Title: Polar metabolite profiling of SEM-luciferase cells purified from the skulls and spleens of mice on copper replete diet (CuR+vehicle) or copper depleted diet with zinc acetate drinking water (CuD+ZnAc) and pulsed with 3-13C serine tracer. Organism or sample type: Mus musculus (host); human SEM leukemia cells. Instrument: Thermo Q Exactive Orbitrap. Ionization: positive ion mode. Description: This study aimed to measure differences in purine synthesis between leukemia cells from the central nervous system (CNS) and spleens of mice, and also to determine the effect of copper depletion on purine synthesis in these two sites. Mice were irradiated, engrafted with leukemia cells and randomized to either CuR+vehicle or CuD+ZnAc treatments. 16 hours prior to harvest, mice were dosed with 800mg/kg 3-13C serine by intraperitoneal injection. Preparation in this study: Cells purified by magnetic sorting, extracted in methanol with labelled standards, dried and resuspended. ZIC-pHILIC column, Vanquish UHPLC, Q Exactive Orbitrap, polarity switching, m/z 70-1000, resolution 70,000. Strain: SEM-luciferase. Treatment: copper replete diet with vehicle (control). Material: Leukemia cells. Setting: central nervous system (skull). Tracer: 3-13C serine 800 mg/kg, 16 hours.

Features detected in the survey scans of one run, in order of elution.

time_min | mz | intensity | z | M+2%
9.19 | 302.007 | 2.5e5 | - | -
9.19 | 125.070 | 2.4e5 | - | -
9.19 | 211.167 | 2.0e5 | - | -
9.19 | 146.044 | 1.8e5 | - | -
9.23 | 470.977 | 6.9e5 | - | -
9.23 | 829.073 | 5.6e5 | 1 | -
9.23 | 138.068 | 4.9e5 | - | -
9.23 | 465.963 | 4.4e5 | - | -
9.23 | 775.067 | 3.9e5 | - | -
9.23 | 461.332 | 3.6e5 | - | -
9.23 | 419.542 | 2.5e5 | - | -
9.25 | 766.067 | 1.0e6 | 1 | -
9.25 | 776.015 | 7.6e5 | - | -
9.25 | 674.018 | 6.3e5 | 1 | -
9.25 | 877.018 | 5.4e5 | - | -
9.25 | 789.587 | 4.6e5 | - | -
9.25 | 858.074 | 4.4e5 | - | -
9.25 | 553.016 | 4.3e5 | - | -
9.25 | 663.072 | 4.1e5 | - | -
9.25 | 532.050 | 3.7e5 | - | -
9.25 | 531.102 | 3.2e5 | - | -
9.25 | 249.057 | 3.2e5 | - | -
9.25 | 633.050 | 2.9e5 | - | -
9.25 | 245.054 | 2.6e5 | - | -
9.25 | 396.372 | 2.6e5 | - | -
9.25 | 760.083 | 2.6e5 | - | -
9.25 | 837.095 | 2.5e5 | - | -
9.25 | 113.034 | 2.0e5 | - | -
9.25 | 95.005 | 1.9e5 | - | -
9.25 | 427.776 | 1.8e5 | - | -
9.25 | 95.006 | 1.7e5 | - | -
9.25 | 222.109 | 1.6e5 | - | -
9.25 | 370.033 | 1.5e5 | - | -
9.27 | 213.014 | 7.9e5 | - | -
9.27 | 813.119 | 7.5e5 | 1 | -
9.27 | 508.075 | 7.5e5 | - | -
9.27 | 649.044 | 7.3e5 | - | -
9.27 | 445.357 | 6.2e5 | - | -
9.27 | 810.568 | 5.7e5 | 1 | -
9.27 | 664.426 | 4.2e5 | - | -
